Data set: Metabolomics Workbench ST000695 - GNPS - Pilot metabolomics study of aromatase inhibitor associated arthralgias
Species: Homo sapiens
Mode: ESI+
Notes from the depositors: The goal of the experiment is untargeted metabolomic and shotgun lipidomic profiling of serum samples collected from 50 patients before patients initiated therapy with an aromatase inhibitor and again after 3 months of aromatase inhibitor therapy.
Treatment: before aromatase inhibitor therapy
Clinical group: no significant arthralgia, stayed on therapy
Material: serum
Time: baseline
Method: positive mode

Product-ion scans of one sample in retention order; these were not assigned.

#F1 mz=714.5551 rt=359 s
mass 703.5729 | height 100; mass 573.4871 | height 64; mass 184.0735 | height 42; mass 666.4785 | height 37; mass 542.4905 | height 25; mass 704.5801 | height 5; mass 502.5005 | height 2; mass 667.4755 | height 2; mass 185.0781 | height 1; mass 543.4988 | height 1

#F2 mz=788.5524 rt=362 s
mass 184.0734 | height 100; mass 647.5019 | height 85; mass 730.5346 | height 49; mass 782.5654 | height 34; mass 603.5300 | height 14; mass 776.5772 | height 11; mass 777.5756 | height 10; mass 783.5635 | height 8; mass 502.3278 | height 7; mass 728.5167 | height 6

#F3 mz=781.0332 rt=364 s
mass 184.0732 | height 100; mass 125.0004 | height 3; mass 185.0750 | height 2; mass 86.0982 | height 2

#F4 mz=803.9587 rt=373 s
mass 783.5707 | height 100; mass 782.5696 | height 93; mass 184.0731 | height 66; mass 784.5762 | height 20; mass 185.0769 | height 5; mass 745.5582 | height 2

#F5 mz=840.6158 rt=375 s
mass 782.5693 | height 100; mass 840.6215 | height 14; mass 184.0733 | height 12

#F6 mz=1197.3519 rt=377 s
mass 806.5671 | height 100; mass 782.5710 | height 89; mass 783.5676 | height 36; mass 804.5561 | height 28; mass 758.5698 | height 23; mass 830.5397 | height 16; mass 807.5810 | height 14; mass 829.5522 | height 14; mass 1197.3687 | height 14; mass 796.5881 | height 14

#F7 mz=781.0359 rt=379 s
mass 760.5742 | height 100; mass 759.5704 | height 99; mass 184.0732 | height 97; mass 758.5678 | height 67; mass 761.5751 | height 63; mass 597.4824 | height 19; mass 721.4792 | height 19; mass 185.0758 | height 15; mass 722.4815 | height 11; mass 575.5038 | height 11

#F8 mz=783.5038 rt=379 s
mass 184.0729 | height 100; mass 185.0760 | height 39; mass 781.0562 | height 12; mass 125.0000 | height 6; mass 86.0978 | height 3; mass 497.3436 | height 2; mass 496.3388 | height 2

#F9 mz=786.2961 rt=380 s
mass 184.0728 | height 100; mass 185.0761 | height 47; mass 186.0771 | height 45; mass 758.5598 | height 9; mass 187.0792 | height 8; mass 758.5829 | height 4

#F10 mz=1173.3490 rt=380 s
mass 782.5711 | height 100; mass 758.5677 | height 40; mass 806.5633 | height 26; mass 759.5760 | height 14; mass 783.5717 | height 12; mass 1173.3345 | height 9; mass 804.5475 | height 8; mass 184.0748 | height 6; mass 780.5464 | height 5; mass 805.5676 | height 4

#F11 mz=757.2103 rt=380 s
mass 184.0732 | height 100; mass 185.0772 | height 15; mass 186.0849 | height 3; mass 502.3455 | height 2; mass 166.0632 | height 2

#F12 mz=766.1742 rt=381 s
mass 625.5103 | height 100; mass 184.0730 | height 59; mass 624.5088 | height 50; mass 758.5681 | height 40; mass 580.5388 | height 35; mass 623.5075 | height 24; mass 581.5423 | height 20; mass 579.5353 | height 14; mass 732.5599 | height 10; mass 759.5741 | height 8

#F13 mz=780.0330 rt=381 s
mass 759.5723 | height 100; mass 758.5677 | height 70; mass 184.0734 | height 45; mass 760.5757 | height 44; mass 185.0762 | height 5; mass 721.4812 | height 2; mass 597.4875 | height 2; mass 761.5768 | height 1

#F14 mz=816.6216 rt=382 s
mass 758.5685 | height 100; mass 816.6188 | height 15; mass 184.0733 | height 14

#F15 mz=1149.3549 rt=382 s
mass 758.5690 | height 100; mass 782.5687 | height 49; mass 759.5696 | height 13; mass 184.0728 | height 7; mass 783.5740 | height 6; mass 780.5521 | height 5; mass 781.5529 | height 4; mass 1149.3444 | height 3; mass 760.5778 | height 1

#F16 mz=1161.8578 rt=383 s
mass 758.5684 | height 100; mass 782.5667 | height 54; mass 759.5738 | height 28; mass 783.5720 | height 26; mass 808.5831 | height 20; mass 184.0729 | height 10; mass 806.5680 | height 10; mass 807.5765 | height 6; mass 1161.8457 | height 4; mass 760.5797 | height 4

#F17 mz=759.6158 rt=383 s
mass 184.0729 | height 100; mass 185.0756 | height 38; mass 757.1357 | height 21; mass 125.0003 | height 11; mass 184.9621 | height 7; mass 497.3423 | height 4; mass 86.0978 | height 4; mass 184.8494 | height 4; mass 496.3385 | height 3; mass 576.5051 | height 3

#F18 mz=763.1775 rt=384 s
mass 184.0729 | height 100; mass 185.0761 | height 47; mass 186.0774 | height 42; mass 187.0815 | height 15; mass 761.5781 | height 10; mass 125.0005 | height 8; mass 86.0983 | height 5; mass 761.5550 | height 4; mass 127.0047 | height 2; mass 759.5855 | height 2

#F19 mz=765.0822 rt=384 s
mass 624.5058 | height 100; mass 623.5031 | height 91; mass 579.5344 | height 84; mass 580.5392 | height 42; mass 184.0729 | height 8; mass 758.5584 | height 5; mass 754.5791 | height 4; mass 327.2870 | height 3; mass 253.2514 | height 2; mass 340.2878 | height 2

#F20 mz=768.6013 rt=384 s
mass 579.5345 | height 100; mass 759.5738 | height 17; mass 760.5760 | height 15; mass 758.5688 | height 8; mass 184.0733 | height 7; mass 751.5485 | height 6; mass 761.5787 | height 6; mass 327.2894 | height 1

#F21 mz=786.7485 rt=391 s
mass 184.0730 | height 100; mass 185.0763 | height 54; mass 186.0779 | height 26; mass 784.0645 | height 11; mass 124.9999 | height 5; mass 86.0977 | height 2

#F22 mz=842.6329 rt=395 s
mass 784.5861 | height 100; mass 842.6395 | height 14; mass 184.0736 | height 11

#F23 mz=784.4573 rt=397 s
mass 184.0728 | height 100; mass 782.0656 | height 25; mass 124.9999 | height 9; mass 184.9620 | height 7; mass 496.3382 | height 7; mass 185.0683 | height 5; mass 184.8494 | height 5; mass 766.5728 | height 5; mass 86.0979 | height 4; mass 185.1683 | height 4

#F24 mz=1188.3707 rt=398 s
mass 784.5828 | height 100; mass 808.5815 | height 42; mass 785.5880 | height 29; mass 772.5854 | height 10; mass 184.0729 | height 8; mass 773.5849 | height 8; mass 1188.3608 | height 8; mass 809.5841 | height 7; mass 786.5869 | height 7; mass 807.5701 | height 5

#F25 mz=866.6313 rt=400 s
mass 808.5852 | height 100; mass 866.6367 | height 18; mass 184.0738 | height 10

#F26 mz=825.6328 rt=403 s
mass 767.5743 | height 100; mass 184.0730 | height 24; mass 766.5753 | height 7; mass 810.6001 | height 4; mass 822.6000 | height 4; mass 185.0766 | height 3; mass 823.5999 | height 3; mass 811.6042 | height 3; mass 186.0778 | height 1

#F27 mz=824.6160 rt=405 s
mass 824.6063 | height 100; mass 766.5726 | height 22; mass 184.0735 | height 16; mass 185.0754 | height 2; mass 760.5879 | height 1; mass 764.4814 | height 1; mass 821.9287 | height 1; mass 725.5440 | height 1; mass 186.0774 | height 1; mass 811.5997 | height 1

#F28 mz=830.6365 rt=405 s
mass 772.5840 | height 100; mass 184.0734 | height 17; mass 810.6080 | height 4; mass 647.5058 | height 3; mass 771.4756 | height 3; mass 771.5202 | height 3; mass 647.4819 | height 3; mass 809.5720 | height 2; mass 813.5600 | height 1; mass 771.4943 | height 1

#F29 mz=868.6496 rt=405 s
mass 810.5994 | height 100; mass 868.6523 | height 17; mass 184.0730 | height 10

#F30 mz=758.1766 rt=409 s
mass 184.0735 | height 100; mass 185.0759 | height 5; mass 124.9997 | height 2; mass 740.6129 | height 1; mass 86.0974 | height 1

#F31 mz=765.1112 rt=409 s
mass 184.0726 | height 100; mass 185.0753 | height 57; mass 186.0776 | height 46; mass 762.5944 | height 30; mass 580.5432 | height 17; mass 579.5446 | height 15; mass 579.5212 | height 12; mass 187.0792 | height 11; mass 761.5667 | height 11; mass 623.5022 | height 6

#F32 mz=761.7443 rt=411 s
mass 184.0730 | height 100; mass 185.0759 | height 42; mass 759.1446 | height 18; mass 125.0003 | height 9; mass 184.9618 | height 4; mass 497.3429 | height 4; mass 86.0980 | height 4; mass 578.5189 | height 3; mass 496.3395 | height 3; mass 505.3499 | height 2

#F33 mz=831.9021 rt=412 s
mass 811.6014 | height 100; mass 810.5999 | height 97; mass 184.0734 | height 57; mass 812.6104 | height 19; mass 773.5880 | height 12; mass 786.6061 | height 6; mass 185.0774 | height 5; mass 773.5361 | height 2; mass 772.5660 | height 2; mass 186.0807 | height 1

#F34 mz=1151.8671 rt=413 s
mass 760.5858 | height 100; mass 782.5668 | height 63; mass 761.5863 | height 52; mass 1151.8673 | height 44; mass 783.5643 | height 39; mass 762.5881 | height 13; mass 184.0721 | height 13; mass 784.5759 | height 10; mass 786.5998 | height 5; mass 744.5880 | height 4

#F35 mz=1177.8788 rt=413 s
mass 760.5802 | height 100; mass 761.5831 | height 50; mass 834.5984 | height 37; mass 835.6005 | height 26; mass 810.5967 | height 16; mass 786.5970 | height 14; mass 184.0730 | height 11; mass 1177.8745 | height 9; mass 762.5920 | height 6; mass 784.5796 | height 5

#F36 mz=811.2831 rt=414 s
mass 184.0728 | height 100; mass 185.0761 | height 26; mass 808.9891 | height 9; mass 124.9998 | height 6; mass 86.0975 | height 3; mass 794.6057 | height 2; mass 524.3703 | height 2; mass 525.3732 | height 1

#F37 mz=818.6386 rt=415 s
mass 810.5992 | height 100; mass 760.5839 | height 63; mass 184.0730 | height 35; mass 786.5974 | height 3; mass 811.6012 | height 2

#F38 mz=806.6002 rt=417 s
mass 786.5996 | height 100; mass 184.0730 | height 40; mass 785.5950 | height 2; mass 784.5867 | height 2; mass 760.5858 | height 2; mass 787.5952 | height 1

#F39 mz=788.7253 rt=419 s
mass 184.0730 | height 100; mass 185.0760 | height 56; mass 186.0779 | height 29; mass 786.0738 | height 14; mass 125.0001 | height 6; mass 86.0977 | height 3; mass 525.3741 | height 2; mass 526.3754 | height 2

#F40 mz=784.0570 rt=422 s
mass 184.0730 | height 100; mass 185.0769 | height 5; mass 762.5885 | height 3; mass 761.5839 | height 3; mass 125.0001 | height 2; mass 763.5925 | height 2; mass 760.5847 | height 1; mass 765.6263 | height 1; mass 86.0979 | height 1; mass 764.5971 | height 1

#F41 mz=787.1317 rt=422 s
mass 184.0729 | height 100; mass 185.0760 | height 12; mass 125.0003 | height 7; mass 784.0734 | height 4; mass 86.0980 | height 3; mass 785.0699 | height 3; mass 524.3710 | height 2

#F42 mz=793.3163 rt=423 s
mass 652.5377 | height 100; mass 786.5980 | height 64; mass 782.5786 | height 58; mass 184.0724 | height 48; mass 787.6035 | height 18; mass 758.5688 | height 17; mass 783.5843 | height 15; mass 651.5364 | height 13; mass 185.0739 | height 3; mass 759.5657 | height 3

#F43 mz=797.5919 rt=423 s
mass 184.0732 | height 100; mass 786.5983 | height 64; mass 185.0763 | height 11; mass 749.5066 | height 10; mass 787.6027 | height 9; mass 788.6041 | height 9; mass 789.6021 | height 8; mass 625.5158 | height 7; mass 790.6147 | height 4; mass 795.0745 | height 3

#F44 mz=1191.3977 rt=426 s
mass 786.5996 | height 100; mass 810.5983 | height 44; mass 787.6008 | height 33; mass 1191.3875 | height 14; mass 808.5812 | height 12; mass 809.5817 | height 12; mass 184.0728 | height 7; mass 811.5982 | height 7; mass 788.6018 | height 7; mass 774.5964 | height 6

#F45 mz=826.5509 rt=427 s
mass 184.0726 | height 100; mass 768.5833 | height 93; mass 767.4858 | height 48; mass 787.6061 | height 37; mass 185.0756 | height 28; mass 786.6021 | height 15; mass 824.6193 | height 12; mass 766.5792 | height 9; mass 186.0777 | height 8; mass 766.4927 | height 8

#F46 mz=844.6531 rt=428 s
mass 786.6000 | height 100; mass 844.6533 | height 15; mass 184.0735 | height 10

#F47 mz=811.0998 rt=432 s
mass 184.0732 | height 100; mass 808.5818 | height 6; mass 786.6036 | height 6; mass 809.5864 | height 6; mass 185.0766 | height 5; mass 787.6053 | height 4; mass 811.1016 | height 4; mass 125.0001 | height 3; mass 86.0974 | height 2; mass 775.5224 | height 1

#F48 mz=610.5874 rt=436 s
mass 610.5881 | height 100; mass 575.4927 | height 30; mass 59.0631 | height 18; mass 312.2632 | height 5; mass 337.2776 | height 3; mass 534.5217 | height 3; mass 593.5001 | height 3; mass 338.2750 | height 3; mass 339.2873 | height 3; mass 313.2638 | height 3

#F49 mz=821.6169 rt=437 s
mass 821.6278 | height 100; mass 763.6037 | height 76; mass 184.0731 | height 23; mass 812.6158 | height 15; mass 813.6173 | height 13; mass 762.6004 | height 6; mass 185.0766 | height 3

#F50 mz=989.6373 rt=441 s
mass 795.6070 | height 100; mass 989.6325 | height 30; mass 972.7306 | height 19; mass 184.0746 | height 12; mass 954.7244 | height 11; mass 794.6082 | height 11; mass 630.6115 | height 10; mass 762.5880 | height 5; mass 648.6175 | height 4; mass 796.6213 | height 4

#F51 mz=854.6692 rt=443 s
mass 796.6187 | height 100; mass 854.6694 | height 18; mass 184.0728 | height 12; mass 219.1747 | height 2

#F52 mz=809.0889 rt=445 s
mass 788.6188 | height 100; mass 184.0729 | height 70; mass 749.5620 | height 42; mass 789.6159 | height 25; mass 762.5992 | height 8; mass 625.5763 | height 8; mass 624.5521 | height 6; mass 625.5578 | height 5; mass 626.5970 | height 3; mass 185.0796 | height 3

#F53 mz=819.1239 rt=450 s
mass 819.1175 | height 100; mass 760.5845 | height 74; mass 761.5861 | height 32; mass 184.0736 | height 29; mass 759.5261 | height 13; mass 761.6357 | height 12; mass 811.6611 | height 9; mass 788.6163 | height 5; mass 810.5980 | height 5; mass 759.5554 | height 4

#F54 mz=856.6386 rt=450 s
mass 856.6434 | height 100; mass 798.6288 | height 18; mass 184.0739 | height 12; mass 797.6288 | height 1

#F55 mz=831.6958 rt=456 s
mass 831.6949 | height 100; mass 773.6515 | height 77; mass 184.0736 | height 33

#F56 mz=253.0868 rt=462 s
mass 195.0372 | height 100; mass 116.9684 | height 65; mass 59.0637 | height 41; mass 253.0905 | height 12; mass 134.9795 | height 5; mass 152.9902 | height 3; mass 114.9553 | height 2; mass 88.9369 | height 2; mass 236.1656 | height 2

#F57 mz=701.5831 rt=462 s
mass 701.5742 | height 100; mass 495.2616 | height 31; mass 59.0630 | height 22; mass 551.3278 | height 21; mass 607.3904 | height 12; mass 439.2086 | height 8; mass 439.1930 | height 5; mass 184.0712 | height 4; mass 495.2879 | height 3; mass 663.4421 | height 2

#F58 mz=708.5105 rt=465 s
mass 708.5157 | height 100; mass 663.4541 | height 61; mass 607.3867 | height 36; mass 667.2382 | height 28; mass 551.3303 | height 28; mass 495.2657 | height 22; mass 439.2049 | height 7; mass 567.5629 | height 6; mass 495.2919 | height 1; mass 299.0247 | height 1

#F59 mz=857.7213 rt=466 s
mass 799.6658 | height 100; mass 184.0733 | height 16; mass 857.7151 | height 14; mass 195.0360 | height 2

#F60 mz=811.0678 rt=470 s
mass 751.5800 | height 100; mass 627.5882 | height 62; mass 184.0733 | height 26; mass 626.5883 | height 13; mass 750.5817 | height 12; mass 752.5882 | height 6; mass 628.5927 | height 4; mass 787.6708 | height 3; mass 808.5913 | height 3

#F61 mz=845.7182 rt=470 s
mass 787.6696 | height 100; mass 184.0741 | height 18; mass 845.7217 | height 13; mass 787.5940 | height 1; mass 769.6622 | height 1

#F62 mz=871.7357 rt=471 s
mass 813.6855 | height 100; mass 184.0740 | height 16; mass 871.7384 | height 12

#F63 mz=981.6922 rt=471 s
mass 787.6697 | height 100; mass 981.6965 | height 19; mass 184.0739 | height 13; mass 787.5994 | height 2

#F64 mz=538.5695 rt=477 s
mass 538.5645 | height 100; mass 59.0632 | height 34; mass 521.5347 | height 14; mass 195.0365 | height 7; mass 458.3529 | height 6; mass 520.5195 | height 5; mass 282.2712 | height 4; mass 521.4920 | height 2; mass 464.4950 | height 2; mass 283.0392 | height 2

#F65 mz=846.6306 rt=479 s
mass 788.6685 | height 100; mass 846.6348 | height 51; mass 184.0733 | height 16; mass 787.5634 | height 8; mass 787.6677 | height 5; mass 185.0760 | height 2; mass 663.5673 | height 2

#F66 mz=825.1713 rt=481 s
mass 184.0734 | height 100; mass 814.6844 | height 68; mass 813.6783 | height 62; mass 825.1726 | height 25; mass 776.5898 | height 19; mass 777.6006 | height 14; mass 652.5989 | height 11; mass 653.5992 | height 10; mass 185.0787 | height 6; mass 766.5538 | height 5

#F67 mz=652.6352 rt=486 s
mass 652.6345 | height 100; mass 59.0635 | height 15; mass 339.2889 | height 12; mass 617.5494 | height 8; mass 634.6207 | height 7; mass 576.5649 | height 4; mass 337.2728 | height 3; mass 355.3232 | height 3; mass 634.6000 | height 3; mass 617.5862 | height 3

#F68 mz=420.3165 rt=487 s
mass 420.3197 | height 100; mass 403.2303 | height 34; mass 329.1595 | height 23; mass 129.0169 | height 15; mass 411.3205 | height 14; mass 259.1534 | height 13; mass 185.0790 | height 12; mass 264.2665 | height 11; mass 139.0012 | height 9; mass 325.0324 | height 9

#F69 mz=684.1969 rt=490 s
mass 684.2040 | height 100; mass 429.0891 | height 29; mass 341.0162 | height 18; mass 355.0699 | height 14; mass 221.0841 | height 5; mass 281.0488 | height 4; mass 400.9848 | height 2; mass 267.0060 | height 2; mass 147.0680 | height 2; mass 295.1046 | height 2

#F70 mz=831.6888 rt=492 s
mass 831.6947 | height 100; mass 669.6564 | height 25; mass 184.0733 | height 15; mass 651.6453 | height 10; mass 668.6503 | height 3; mass 823.6688 | height 2; mass 773.6346 | height 2; mass 650.6399 | height 2; mass 633.6384 | height 1; mass 282.2781 | height 1

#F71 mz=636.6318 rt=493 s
mass 636.6394 | height 100; mass 601.5280 | height 21; mass 618.6133 | height 21; mass 59.0633 | height 16; mass 601.5061 | height 14; mass 339.2874 | height 6; mass 619.5184 | height 6; mass 619.6341 | height 5; mass 442.3335 | height 5; mass 264.2653 | height 3

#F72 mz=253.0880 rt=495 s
mass 195.0369 | height 100; mass 116.9685 | height 61; mass 59.0633 | height 40; mass 253.0910 | height 11; mass 134.9791 | height 5; mass 114.9528 | height 2; mass 152.9895 | height 2; mass 88.9380 | height 2

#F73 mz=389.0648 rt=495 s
mass 195.0365 | height 100; mass 116.9685 | height 27; mass 371.0557 | height 19; mass 389.0674 | height 7; mass 134.9788 | height 4; mass 152.9889 | height 2; mass 329.0114 | height 1

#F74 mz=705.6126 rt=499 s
mass 705.6107 | height 100; mass 59.0628 | height 18; mass 184.0745 | height 10; mass 185.0755 | height 5; mass 195.0347 | height 4; mass 629.5965 | height 3; mass 647.0127 | height 2; mass 687.4688 | height 2; mass 670.5411 | height 2; mass 628.0110 | height 2

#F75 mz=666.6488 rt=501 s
mass 666.6436 | height 100; mass 631.5637 | height 24; mass 648.6229 | height 21; mass 311.2951 | height 7; mass 630.6206 | height 6; mass 369.3417 | height 5; mass 59.0643 | height 5; mass 369.3314 | height 4; mass 264.2689 | height 4; mass 664.4955 | height 4

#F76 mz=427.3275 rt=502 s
mass 427.3289 | height 100; mass 418.3210 | height 24; mass 162.9468 | height 11; mass 264.2660 | height 7; mass 232.9939 | height 5; mass 410.2921 | height 4; mass 184.0709 | height 3; mass 308.2115 | height 2; mass 240.0298 | height 2; mass 410.3173 | height 2

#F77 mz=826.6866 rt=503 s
mass 815.6976 | height 100; mass 778.6053 | height 32; mass 184.0732 | height 29; mass 654.6167 | height 15; mass 816.7051 | height 7; mass 768.5792 | height 2; mass 779.5977 | height 2; mass 797.1392 | height 1

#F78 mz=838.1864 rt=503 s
mass 778.6077 | height 100; mass 654.6144 | height 64; mass 779.6109 | height 59; mass 655.6165 | height 27; mass 838.1789 | height 12; mass 614.6221 | height 2; mass 834.9786 | height 2; mass 184.0741 | height 2

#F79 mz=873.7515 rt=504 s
mass 815.6997 | height 100; mass 184.0735 | height 16; mass 873.7511 | height 12

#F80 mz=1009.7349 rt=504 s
mass 815.7001 | height 100; mass 1009.7277 | height 19; mass 184.0733 | height 12

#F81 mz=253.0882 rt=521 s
mass 195.0369 | height 100; mass 116.9688 | height 56; mass 59.0635 | height 42; mass 253.0906 | height 11; mass 134.9788 | height 5; mass 152.9892 | height 3; mass 88.9372 | height 2; mass 114.9531 | height 2

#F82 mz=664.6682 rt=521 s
mass 664.6682 | height 100; mass 646.6413 | height 15; mass 59.0632 | height 10; mass 646.6613 | height 7; mass 629.5426 | height 6; mass 647.6812 | height 5; mass 647.5583 | height 4; mass 629.5604 | height 4; mass 658.6209 | height 3; mass 280.2982 | height 3

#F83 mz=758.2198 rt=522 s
mass 758.2255 | height 100; mass 184.0727 | height 49; mass 281.0529 | height 15; mass 341.0190 | height 10; mass 503.1015 | height 7; mass 415.0386 | height 6; mass 429.0846 | height 6; mass 474.9965 | height 6; mass 503.1243 | height 5; mass 355.0682 | height 5

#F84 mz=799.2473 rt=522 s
mass 411.0454 | height 100; mass 217.0195 | height 59; mass 799.2432 | height 43; mass 605.0728 | height 32; mass 587.0579 | height 14; mass 184.0771 | height 13; mass 781.0723 | height 4; mass 185.0796 | height 3; mass 195.0377 | height 3; mass 605.0989 | height 2

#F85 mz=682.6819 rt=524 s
mass 682.6808 | height 100; mass 619.6241 | height 72; mass 637.6326 | height 33; mass 264.2690 | height 19; mass 265.2754 | height 12; mass 59.0622 | height 11; mass 665.4682 | height 7; mass 282.2774 | height 5; mass 606.6249 | height 5; mass 647.5810 | height 4

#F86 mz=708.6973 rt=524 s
mass 708.6950 | height 100; mass 667.3279 | height 13; mass 59.0629 | height 11; mass 663.4617 | height 9; mass 667.3535 | height 9; mass 667.2424 | height 7; mass 691.4840 | height 7; mass 663.4421 | height 6; mass 650.6421 | height 5; mass 607.3827 | height 4

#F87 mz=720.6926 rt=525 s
mass 720.6978 | height 100; mass 579.5346 | height 44; mass 59.0622 | height 10; mass 644.6469 | height 4; mass 184.0725 | height 3; mass 703.4665 | height 2; mass 702.6572 | height 2; mass 369.3417 | height 2; mass 703.5086 | height 1; mass 605.5396 | height 1

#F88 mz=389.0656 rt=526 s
mass 195.0360 | height 100; mass 116.9680 | height 29; mass 371.0555 | height 22; mass 389.0656 | height 8; mass 134.9781 | height 4; mass 152.9885 | height 2; mass 329.0057 | height 2

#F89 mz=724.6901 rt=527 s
mass 724.6873 | height 100; mass 369.3501 | height 72; mass 619.6255 | height 28; mass 707.5065 | height 25; mass 59.0629 | height 13; mass 665.4759 | height 10; mass 287.2608 | height 9; mass 707.3528 | height 9; mass 689.4948 | height 9; mass 679.4619 | height 9

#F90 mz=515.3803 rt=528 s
mass 515.3835 | height 100; mass 59.0638 | height 18; mass 237.0834 | height 15; mass 454.9754 | height 11; mass 455.0311 | height 6; mass 195.0349 | height 6; mass 498.4576 | height 3; mass 217.0141 | height 3; mass 161.0391 | height 2; mass 116.9708 | height 2

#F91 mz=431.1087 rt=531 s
mass 237.0819 | height 100; mass 195.0362 | height 52; mass 116.9685 | height 15; mass 134.9759 | height 3; mass 152.9862 | height 2; mass 165.0933 | height 1; mass 177.0296 | height 1

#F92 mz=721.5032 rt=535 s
mass 721.4982 | height 100; mass 59.0624 | height 6; mass 580.5262 | height 6; mass 580.5441 | height 4; mass 542.2335 | height 4; mass 704.4745 | height 2; mass 184.0723 | height 2; mass 369.3553 | height 2; mass 195.0320 | height 1; mass 719.1462 | height 1

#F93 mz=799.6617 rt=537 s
mass 799.6584 | height 100; mass 184.0727 | height 20; mass 411.0464 | height 12; mass 217.0170 | height 7; mass 739.5513 | height 4; mass 412.0455 | height 3; mass 605.0865 | height 2; mass 695.6395 | height 2; mass 695.6187 | height 2; mass 605.0656 | height 1

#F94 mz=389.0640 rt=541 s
mass 195.0362 | height 100; mass 116.9681 | height 27; mass 371.0547 | height 22; mass 389.0639 | height 6; mass 134.9786 | height 3; mass 152.9892 | height 2; mass 329.0082 | height 1

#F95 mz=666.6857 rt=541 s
mass 666.6860 | height 100; mass 648.6317 | height 14; mass 59.0635 | height 13; mass 369.3525 | height 4; mass 649.5438 | height 4; mass 264.2682 | height 3; mass 631.4389 | height 3; mass 607.5672 | height 2; mass 195.0333 | height 2; mass 265.2745 | height 2

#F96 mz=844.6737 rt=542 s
mass 844.6739 | height 100; mass 195.0360 | height 52; mass 786.5989 | height 27; mass 184.0736 | height 8; mass 116.9691 | height 4; mass 650.6465 | height 2; mass 785.5186 | height 1; mass 632.6267 | height 1; mass 632.6451 | height 1; mass 185.0742 | height 1

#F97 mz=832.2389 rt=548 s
mass 832.2403 | height 100; mass 355.0695 | height 24; mass 281.0518 | height 7; mass 221.0848 | height 6; mass 415.0360 | height 5; mass 184.0729 | height 5; mass 429.0898 | height 4; mass 649.5165 | height 4; mass 341.0144 | height 4; mass 266.9969 | height 3

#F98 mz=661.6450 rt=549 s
mass 626.6132 | height 100; mass 661.6428 | height 10; mass 346.3373 | height 8; mass 360.3491 | height 5; mass 644.6304 | height 4; mass 293.2133 | height 1; mass 643.6331 | height 1; mass 626.4139 | height 1

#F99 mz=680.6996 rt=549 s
mass 663.4537 | height 100; mass 680.7042 | height 66; mass 607.3947 | height 38; mass 551.3286 | height 27; mass 495.2642 | height 26; mass 369.3514 | height 17; mass 59.0635 | height 10; mass 439.1952 | height 9; mass 367.3374 | height 5; mass 645.5591 | height 5

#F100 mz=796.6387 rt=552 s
mass 796.6332 | height 100; mass 573.4830 | height 21; mass 184.0728 | height 9; mass 575.5024 | height 5; mass 501.3941 | height 5; mass 523.3726 | height 4; mass 499.3792 | height 4; mass 525.3965 | height 3; mass 161.1316 | height 2; mass 551.4858 | height 2
